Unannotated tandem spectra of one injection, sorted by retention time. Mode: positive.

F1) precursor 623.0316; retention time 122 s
167.9962 22
429.0198 25
450.1780 24
478.0034 36
525.2014 22
539.9863 26
540.0419 20
540.0742 28
558.0079 29
623.0305 100

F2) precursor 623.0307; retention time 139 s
171.0656 42
329.2421 37
341.1900 61
358.1612 44
413.9758 39
454.2780 43
477.9830 56
539.9944 98
606.2824 42
623.0255 100

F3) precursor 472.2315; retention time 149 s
113.0488 31
127.0502 34
136.0550 33
155.0401 29
189.0855 100
215.0937 21
241.1030 23
292.6836 21
386.7021 23
404.1838 24

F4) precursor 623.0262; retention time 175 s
152.0561 100
283.8950 83
289.9529 93
363.1217 81
380.1968 92
477.7708 87
502.9917 95
514.2303 99
540.0076 100
608.7375 93

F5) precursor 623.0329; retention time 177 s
124.0385 31
124.0673 39
127.0408 37
214.1685 32
317.1865 36
358.2645 36
415.1895 32
493.1409 35
540.0094 91
623.0315 100

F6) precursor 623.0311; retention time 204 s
136.0725 51
156.0732 52
227.9840 51
229.1530 58
238.1189 49
281.1027 55
358.1700 57
477.9928 100
484.3163 48
491.0325 45

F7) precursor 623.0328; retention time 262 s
159.0851 45
244.0574 34
393.9720 39
394.2640 33
454.1699 45
501.8307 33
524.9391 39
540.0062 86
558.0192 34
623.0372 100

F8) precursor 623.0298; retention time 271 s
98.9896 35
140.1417 31
184.0132 35
305.0828 36
409.1394 30
477.9873 35
538.9351 37
539.9963 42
603.8689 31
623.0335 100

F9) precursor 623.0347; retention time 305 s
216.0603 41
245.1825 47
310.9191 43
375.2411 53
409.1554 78
416.9484 43
437.1945 57
540.0025 100
577.3013 51
623.0287 89

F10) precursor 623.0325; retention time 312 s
119.0853 30
158.9694 30
208.1282 36
269.9372 32
282.2765 32
306.8452 33
412.9473 31
477.9963 31
540.0126 72
623.0358 100

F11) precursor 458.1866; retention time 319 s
123.0971 19
135.0818 19
154.9322 26
184.1562 19
273.1313 20
303.2196 26
319.1931 54
337.2032 100
338.2009 19
355.2032 28

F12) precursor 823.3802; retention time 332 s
336.0694 18
371.0588 15
437.0240 16
437.1965 100
437.2627 16
438.2026 22
499.1919 16
499.2452 16
542.2386 15
543.1277 15

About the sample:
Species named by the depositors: Pseudomonas aeruginosa group
MS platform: maXis
Sample: material: sputum culture in artificial CF medium; setting: pH 5.5
Title: WinCF pH Experiments
Repository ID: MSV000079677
